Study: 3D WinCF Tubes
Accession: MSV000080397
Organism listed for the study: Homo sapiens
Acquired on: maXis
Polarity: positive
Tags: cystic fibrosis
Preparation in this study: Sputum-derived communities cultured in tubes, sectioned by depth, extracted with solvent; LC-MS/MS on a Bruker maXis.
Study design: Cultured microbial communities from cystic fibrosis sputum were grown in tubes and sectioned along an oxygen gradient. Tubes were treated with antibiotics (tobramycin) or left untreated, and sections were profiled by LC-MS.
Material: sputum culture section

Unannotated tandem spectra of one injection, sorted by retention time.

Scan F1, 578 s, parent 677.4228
{157.079, 10 / 207.102, 9 / 238.285, 10 / 251.208, 8 / 253.093, 8 / 279.087, 16 / 297.091, 11 / 491.222, 9 / 495.266, 13 / 495.328, 8 / 505.273, 28 / 506.281, 9 / 547.284, 17 / 551.329, 12 / 552.435, 9 / 562.331, 11 / 565.291, 9 / 595.382, 9 / 603.344, 9 / 607.391, 12 / 608.408, 9 / 617.400, 34 / 618.399, 13 / 674.451, 12 / 674.628, 12 / 675.444, 15 / 675.461, 8 / 677.423, 100}

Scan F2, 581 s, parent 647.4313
{112.084, 23 / 159.076, 34 / 189.128, 22 / 206.094, 21 / 216.135, 23 / 218.155, 22 / 223.097, 57 / 229.150, 23 / 234.149, 29 / 264.267, 61 / 265.101, 25 / 265.204, 21 / 266.089, 20 / 280.153, 81 / 282.274, 20 / 283.121, 31 / 313.272, 32 / 344.089, 21 / 414.263, 30 / 475.292, 29 / 476.275, 23 / 478.316, 22 / 526.384, 22 / 534.297, 39 / 586.406, 63 / 644.614, 22 / 645.459, 30 / 647.427, 100}

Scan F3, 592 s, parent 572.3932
{149.066, 3 / 175.110, 7 / 202.122, 19 / 203.126, 8 / 220.130, 16 / 221.115, 4 / 221.136, 6 / 225.070, 4 / 230.116, 7 / 231.119, 6 / 237.118, 4 / 248.127, 34 / 249.129, 11 / 250.131, 5 / 260.775, 3 / 266.138, 22 / 267.140, 8 / 288.120, 15 / 317.174, 4 / 348.141, 9 / 400.247, 22 / 401.251, 6 / 423.419, 3 / 460.267, 22 / 461.269, 9 / 512.370, 18 / 513.376, 5 / 572.393, 100}

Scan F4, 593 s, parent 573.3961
{103.962, 12 / 117.063, 12 / 133.068, 12 / 149.057, 17 / 177.098, 12 / 189.100, 11 / 195.061, 19 / 197.089, 12 / 202.119, 29 / 203.123, 16 / 220.135, 30 / 221.041, 16 / 225.076, 18 / 248.126, 100 / 266.137, 79 / 267.141, 26 / 288.115, 16 / 397.296, 12 / 400.242, 36 / 401.248, 16 / 460.264, 44 / 461.266, 18 / 461.297, 20 / 462.282, 11 / 512.372, 50 / 513.367, 18 / 570.593, 11 / 573.394, 60}

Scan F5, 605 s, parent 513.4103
{130.081, 7 / 219.186, 10 / 255.232, 7 / 257.221, 8 / 276.001, 5 / 280.298, 6 / 282.268, 6 / 306.228, 6 / 309.136, 8 / 310.325, 11 / 318.797, 7 / 331.134, 5 / 338.299, 7 / 342.039, 8 / 405.376, 6 / 411.261, 6 / 412.863, 6 / 415.164, 6 / 465.268, 7 / 470.389, 9 / 473.398, 7 / 474.415, 6 / 475.706, 6 / 490.822, 6 / 510.390, 5 / 511.226, 6 / 511.401, 6 / 513.413, 100}

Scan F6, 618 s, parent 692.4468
{87.043, 17 / 153.130, 16 / 184.074, 22 / 189.056, 21 / 205.089, 20 / 224.113, 20 / 233.080, 28 / 234.084, 27 / 251.091, 100 / 253.096, 17 / 257.211, 16 / 263.239, 17 / 269.101, 33 / 269.158, 21 / 270.105, 28 / 325.163, 30 / 520.326, 17 / 543.421, 17 / 546.498, 16 / 549.490, 31 / 550.498, 30 / 551.522, 18 / 632.439, 26 / 687.327, 17 / 688.468, 35 / 689.477, 77 / 690.489, 25 / 692.449, 82}

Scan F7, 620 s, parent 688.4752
{143.087, 10 / 159.041, 10 / 177.097, 22 / 224.096, 11 / 233.082, 22 / 251.091, 100 / 252.095, 12 / 262.138, 18 / 263.147, 10 / 269.101, 16 / 307.153, 17 / 308.147, 14 / 325.164, 32 / 326.161, 14 / 337.192, 11 / 353.228, 11 / 520.366, 10 / 546.494, 10 / 547.442, 11 / 576.339, 21 / 577.537, 12 / 603.476, 11 / 629.440, 10 / 631.418, 15 / 632.446, 12 / 648.878, 13 / 686.443, 23 / 688.472, 65}

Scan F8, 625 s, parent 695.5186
{72.022, 6 / 104.045, 6 / 217.248, 6 / 228.137, 9 / 229.124, 16 / 230.153, 7 / 246.150, 10 / 256.131, 24 / 257.137, 11 / 274.142, 18 / 275.140, 7 / 275.166, 6 / 279.091, 6 / 283.184, 7 / 292.151, 10 / 302.138, 34 / 303.142, 16 / 320.149, 100 / 321.150, 41 / 322.160, 9 / 338.158, 8 / 358.197, 12 / 359.187, 6 / 376.212, 22 / 394.220, 24 / 395.233, 6 / 415.306, 6 / 691.759, 6}

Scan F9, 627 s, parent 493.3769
{109.084, 16 / 153.056, 12 / 161.136, 12 / 181.049, 25 / 188.069, 9 / 195.123, 10 / 199.053, 10 / 231.113, 10 / 245.252, 10 / 251.190, 10 / 253.043, 33 / 309.024, 10 / 309.107, 16 / 365.170, 12 / 371.331, 11 / 379.786, 10 / 405.325, 100 / 405.392, 10 / 406.325, 42 / 407.328, 23 / 433.320, 91 / 434.324, 40 / 434.374, 10 / 435.321, 20 / 451.327, 48 / 452.349, 14 / 491.320, 10 / 493.375, 21}

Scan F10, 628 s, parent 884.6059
{89.053, 3 / 121.882, 5 / 124.082, 4 / 182.022, 4 / 184.077, 3 / 232.119, 3 / 263.237, 4 / 279.241, 4 / 284.024, 4 / 301.270, 5 / 305.980, 6 / 306.127, 5 / 353.295, 4 / 378.300, 4 / 434.262, 3 / 550.269, 3 / 579.445, 4 / 589.511, 4 / 602.533, 3 / 713.425, 4 / 721.588, 4 / 724.506, 4 / 747.658, 4 / 757.660, 4 / 825.593, 4 / 857.976, 4 / 882.678, 6 / 884.605, 100}

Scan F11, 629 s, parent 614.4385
{109.099, 9 / 133.085, 10 / 151.064, 10 / 177.111, 9 / 189.158, 9 / 191.189, 11 / 196.169, 9 / 205.143, 17 / 207.151, 11 / 238.079, 11 / 239.085, 10 / 249.143, 9 / 278.133, 10 / 283.278, 12 / 310.304, 20 / 310.332, 13 / 311.322, 9 / 313.275, 10 / 370.205, 10 / 380.290, 10 / 403.333, 10 / 502.313, 28 / 503.321, 13 / 559.310, 9 / 611.633, 9 / 612.641, 14 / 612.774, 9 / 614.437, 100}

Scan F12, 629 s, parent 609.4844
{105.072, 17 / 121.064, 18 / 135.077, 15 / 144.080, 20 / 150.091, 22 / 163.108, 16 / 174.127, 25 / 175.103, 15 / 175.124, 23 / 177.126, 23 / 202.120, 15 / 204.137, 91 / 205.145, 19 / 230.114, 17 / 248.130, 28 / 250.142, 18 / 260.184, 16 / 276.123, 100 / 277.125, 30 / 282.280, 21 / 282.839, 17 / 284.282, 15 / 294.132, 21 / 309.322, 30 / 312.310, 19 / 327.330, 19 / 350.193, 20 / 483.660, 15}

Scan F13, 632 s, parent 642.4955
{80.050, 11 / 87.041, 12 / 95.082, 19 / 153.054, 14 / 157.122, 11 / 161.058, 12 / 163.075, 29 / 181.049, 44 / 182.052, 15 / 188.150, 11 / 203.228, 12 / 207.064, 35 / 209.080, 74 / 227.132, 11 / 235.058, 31 / 236.061, 10 / 253.070, 100 / 254.071, 10 / 289.180, 10 / 297.223, 10 / 313.275, 17 / 408.311, 11 / 411.326, 11 / 467.370, 14 / 507.406, 10 / 508.398, 10 / 533.432, 10 / 603.610, 10}

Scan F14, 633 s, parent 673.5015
{66.959, 9 / 98.102, 8 / 119.085, 19 / 123.060, 7 / 131.067, 7 / 133.084, 10 / 135.077, 7 / 151.150, 7 / 171.099, 7 / 195.015, 8 / 199.202, 10 / 214.113, 7 / 257.237, 8 / 264.273, 7 / 326.274, 9 / 333.284, 8 / 339.299, 8 / 391.241, 14 / 392.242, 14 / 401.170, 10 / 547.397, 10 / 551.278, 8 / 611.542, 9 / 615.510, 8 / 619.536, 7 / 670.429, 7 / 671.483, 15 / 673.500, 100}

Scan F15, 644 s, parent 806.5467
{87.041, 8 / 115.077, 10 / 137.130, 10 / 145.087, 9 / 146.980, 18 / 149.130, 7 / 184.073, 100 / 221.190, 7 / 233.170, 7 / 259.149, 8 / 303.171, 7 / 353.273, 7 / 355.277, 8 / 365.015, 7 / 494.356, 7 / 496.330, 7 / 535.335, 8 / 603.542, 16 / 615.490, 7 / 625.516, 23 / 626.525, 8 / 689.637, 9 / 734.478, 10 / 738.553, 34 / 739.552, 21 / 749.511, 20 / 750.581, 7 / 802.675, 7}

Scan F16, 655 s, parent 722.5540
{101.074, 14 / 117.089, 15 / 121.100, 12 / 146.982, 12 / 149.133, 14 / 164.005, 19 / 175.136, 11 / 184.071, 39 / 203.132, 21 / 205.194, 12 / 228.078, 13 / 246.106, 15 / 264.260, 12 / 274.142, 12 / 279.085, 18 / 279.238, 13 / 290.134, 23 / 311.184, 12 / 369.296, 12 / 392.213, 26 / 452.336, 19 / 512.362, 12 / 561.527, 16 / 578.512, 20 / 605.527, 21 / 666.499, 17 / 685.429, 16 / 722.552, 100}

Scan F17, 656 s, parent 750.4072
{87.043, 15 / 164.006, 45 / 164.079, 14 / 166.166, 15 / 183.183, 16 / 184.070, 32 / 185.139, 14 / 228.083, 14 / 231.180, 14 / 333.211, 15 / 358.214, 15 / 360.150, 15 / 361.270, 27 / 373.337, 18 / 389.306, 20 / 473.118, 15 / 510.417, 16 / 563.522, 16 / 591.489, 15 / 605.532, 24 / 606.557, 19 / 679.585, 17 / 688.516, 16 / 709.381, 100 / 710.383, 32 / 711.377, 60 / 748.530, 34 / 748.705, 15}

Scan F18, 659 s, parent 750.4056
{87.038, 7 / 101.074, 8 / 117.089, 7 / 123.116, 7 / 157.084, 7 / 164.004, 11 / 184.072, 19 / 211.059, 7 / 233.188, 10 / 247.248, 7 / 249.953, 7 / 277.208, 7 / 278.129, 7 / 339.290, 7 / 377.334, 9 / 562.558, 8 / 570.578, 7 / 605.544, 17 / 667.481, 7 / 688.507, 9 / 709.378, 100 / 709.509, 7 / 710.379, 78 / 711.377, 35 / 712.382, 20 / 713.395, 9 / 747.491, 9 / 748.527, 9}

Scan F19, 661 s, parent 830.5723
{158.963, 13 / 174.110, 12 / 184.076, 48 / 241.116, 19 / 264.269, 20 / 295.119, 31 / 297.141, 13 / 319.106, 13 / 334.160, 30 / 335.168, 15 / 361.268, 12 / 407.255, 13 / 443.207, 14 / 446.538, 15 / 468.263, 12 / 497.245, 12 / 564.446, 17 / 628.557, 16 / 649.619, 21 / 652.615, 13 / 768.534, 19 / 769.468, 15 / 770.550, 22 / 772.483, 12 / 773.517, 21 / 822.050, 15 / 828.552, 76 / 830.574, 100}

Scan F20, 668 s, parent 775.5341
{72.019, 15 / 109.031, 14 / 115.125, 12 / 131.031, 13 / 144.093, 14 / 175.130, 13 / 184.071, 100 / 184.107, 12 / 208.892, 14 / 210.098, 17 / 233.173, 14 / 263.081, 13 / 291.209, 16 / 331.247, 13 / 391.279, 12 / 520.333, 12 / 553.385, 13 / 636.538, 12 / 645.663, 19 / 650.470, 17 / 663.401, 14 / 678.048, 12 / 711.511, 14 / 752.729, 12 / 771.502, 13 / 773.582, 20 / 773.630, 13 / 775.530, 76}

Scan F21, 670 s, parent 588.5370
{110.077, 12 / 133.079, 7 / 136.121, 10 / 195.009, 11 / 210.120, 8 / 219.207, 7 / 238.168, 10 / 261.218, 10 / 264.260, 12 / 282.278, 9 / 283.258, 9 / 304.286, 8 / 313.277, 8 / 334.300, 12 / 341.190, 9 / 345.300, 11 / 362.198, 8 / 395.262, 7 / 430.327, 10 / 459.173, 10 / 530.410, 15 / 571.524, 9 / 573.464, 7 / 579.602, 8 / 586.447, 7 / 586.558, 7 / 586.977, 11 / 588.543, 100}

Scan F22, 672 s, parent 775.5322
{115.069, 11 / 120.085, 11 / 120.971, 9 / 140.960, 9 / 146.983, 12 / 157.086, 10 / 184.072, 63 / 185.074, 9 / 205.108, 12 / 286.263, 9 / 300.270, 11 / 307.189, 11 / 308.123, 11 / 308.297, 11 / 327.106, 9 / 338.284, 11 / 381.155, 10 / 419.232, 10 / 504.693, 11 / 511.405, 10 / 517.392, 11 / 573.517, 13 / 633.580, 10 / 658.598, 12 / 772.540, 20 / 772.726, 12 / 773.583, 15 / 775.528, 100}

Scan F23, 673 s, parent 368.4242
{85.102, 14 / 96.077, 11 / 123.079, 16 / 130.156, 16 / 162.996, 8 / 197.052, 7 / 226.130, 13 / 231.113, 9 / 245.224, 11 / 283.264, 12 / 288.241, 9 / 312.321, 11 / 313.137, 5 / 319.739, 11 / 324.329, 18 / 325.336, 17 / 328.168, 9 / 328.218, 6 / 353.138, 9 / 362.149, 5 / 368.423, 100}

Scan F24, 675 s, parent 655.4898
{120.965, 9 / 151.147, 8 / 176.994, 8 / 183.116, 8 / 197.086, 9 / 218.234, 11 / 219.178, 8 / 222.127, 8 / 225.073, 10 / 226.076, 8 / 244.214, 8 / 262.109, 17 / 263.101, 8 / 264.268, 10 / 280.231, 9 / 319.221, 10 / 330.177, 8 / 335.270, 13 / 352.328, 9 / 410.258, 8 / 441.324, 11 / 495.413, 10 / 561.376, 10 / 588.533, 9 / 589.536, 16 / 644.097, 9 / 653.497, 8 / 655.491, 100}

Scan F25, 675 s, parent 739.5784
{94.907, 6 / 150.093, 8 / 164.005, 13 / 184.072, 14 / 205.085, 9 / 208.892, 6 / 212.134, 6 / 233.083, 8 / 244.131, 9 / 251.093, 45 / 252.091, 13 / 262.143, 7 / 269.102, 100 / 270.103, 14 / 288.126, 9 / 290.132, 7 / 306.136, 9 / 307.140, 8 / 308.148, 74 / 309.153, 18 / 311.119, 9 / 326.158, 11 / 359.257, 7 / 395.173, 6 / 600.513, 7 / 601.507, 12 / 737.450, 10 / 737.580, 7}

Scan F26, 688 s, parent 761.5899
{124.088, 5 / 124.997, 4 / 184.073, 100 / 185.073, 14 / 757.536, 5 / 758.549, 9 / 759.547, 9 / 759.595, 6}

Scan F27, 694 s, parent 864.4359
{97.081, 14 / 101.094, 14 / 107.082, 15 / 119.084, 69 / 120.091, 20 / 135.078, 13 / 147.117, 14 / 175.124, 14 / 189.059, 15 / 196.154, 14 / 205.113, 14 / 219.127, 14 / 255.159, 13 / 264.266, 17 / 283.833, 13 / 296.082, 15 / 340.173, 18 / 413.994, 13 / 415.209, 20 / 428.252, 19 / 429.247, 28 / 430.252, 15 / 574.312, 17 / 590.608, 15 / 808.586, 17 / 860.807, 15 / 861.561, 15 / 864.432, 100}

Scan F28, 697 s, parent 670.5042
{89.055, 15 / 99.075, 13 / 101.058, 13 / 112.123, 12 / 133.096, 14 / 145.092, 15 / 177.116, 14 / 178.181, 13 / 193.088, 16 / 194.156, 16 / 195.004, 13 / 203.129, 13 / 204.137, 13 / 240.096, 13 / 269.936, 13 / 276.132, 13 / 277.121, 14 / 278.131, 14 / 291.188, 12 / 443.386, 14 / 447.262, 14 / 532.386, 13 / 558.384, 16 / 559.379, 12 / 605.960, 12 / 630.371, 14 / 667.593, 29 / 670.501, 100}

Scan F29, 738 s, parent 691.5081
{87.042, 15 / 99.079, 16 / 104.994, 13 / 115.057, 16 / 123.114, 11 / 138.063, 13 / 151.066, 14 / 169.043, 11 / 178.115, 12 / 179.177, 14 / 206.889, 13 / 282.272, 18 / 316.148, 11 / 342.167, 12 / 342.259, 14 / 360.324, 12 / 369.353, 12 / 412.503, 11 / 459.438, 12 / 486.971, 11 / 579.384, 32 / 620.535, 11 / 688.569, 14 / 688.641, 15 / 688.674, 22 / 689.504, 37 / 689.597, 29 / 691.502, 100}

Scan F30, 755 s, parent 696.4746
{115.052, 9 / 117.087, 14 / 140.899, 6 / 157.990, 6 / 161.136, 7 / 181.050, 13 / 181.080, 6 / 197.120, 7 / 200.120, 6 / 203.126, 7 / 229.193, 7 / 247.205, 6 / 253.074, 18 / 254.068, 6 / 316.392, 6 / 327.200, 7 / 369.361, 6 / 383.324, 5 / 430.979, 6 / 520.378, 6 / 560.501, 100 / 561.505, 36 / 563.093, 5 / 638.545, 5 / 639.460, 7 / 681.639, 6 / 692.619, 8 / 694.630, 23}

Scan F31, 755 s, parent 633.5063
{85.097, 13 / 87.044, 14 / 95.084, 14 / 129.004, 11 / 149.130, 13 / 169.054, 13 / 198.187, 14 / 237.258, 11 / 239.155, 13 / 263.253, 14 / 264.269, 12 / 275.236, 15 / 278.241, 15 / 321.244, 14 / 450.382, 12 / 452.312, 12 / 533.005, 11 / 542.478, 12 / 548.365, 15 / 562.514, 23 / 563.522, 15 / 589.383, 13 / 601.515, 14 / 630.543, 12 / 630.611, 12 / 631.407, 15 / 631.565, 20 / 633.511, 100}

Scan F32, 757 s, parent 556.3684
{105.066, 70 / 158.067, 55 / 175.015, 100 / 188.104, 66 / 200.176, 67 / 239.234, 63 / 241.194, 67 / 246.087, 63 / 248.165, 55 / 265.253, 64 / 272.253, 77 / 280.255, 73 / 282.268, 61 / 293.203, 81 / 310.340, 72 / 327.202, 77 / 356.065, 92 / 415.371, 58 / 434.005, 66 / 437.399, 61 / 451.222, 58 / 470.135, 72 / 521.566, 63 / 545.853, 63 / 551.548, 58 / 553.440, 80 / 554.428, 72 / 554.561, 58}

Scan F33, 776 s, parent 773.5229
{97.063, 12 / 108.082, 31 / 109.075, 28 / 110.070, 100 / 110.092, 16 / 111.072, 12 / 111.090, 57 / 111.123, 12 / 112.073, 13 / 112.091, 12 / 112.106, 14 / 113.069, 12 / 113.127, 12 / 114.072, 13 / 115.121, 13 / 164.013, 13 / 184.072, 66 / 195.003, 41 / 228.128, 13 / 271.276, 12 / 359.020, 12 / 439.109, 15 / 607.402, 16 / 631.561, 18 / 663.443, 17 / 711.499, 14 / 729.443, 15 / 772.014, 12}

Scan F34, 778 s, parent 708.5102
{439.200, 8 / 440.201, 5 / 495.264, 43 / 496.267, 9 / 551.326, 73 / 552.334, 26 / 553.342, 8 / 554.001, 4 / 607.390, 100 / 607.706, 4 / 608.393, 34 / 609.399, 9 / 663.454, 64 / 664.455, 31 / 665.462, 13 / 665.510, 6}

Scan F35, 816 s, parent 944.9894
{123.035, 34 / 163.998, 34 / 226.872, 44 / 291.874, 44 / 366.878, 25 / 620.713, 30 / 624.890, 24 / 682.827, 24 / 689.268, 27 / 724.672, 24 / 739.787, 31 / 767.145, 47 / 771.655, 40 / 788.544, 37 / 796.654, 46 / 822.666, 37 / 840.620, 31 / 842.667, 39 / 846.584, 49 / 857.097, 50 / 864.638, 27 / 898.944, 32 / 900.548, 47 / 912.656, 37 / 919.552, 27 / 921.168, 27 / 924.296, 28 / 944.997, 100}
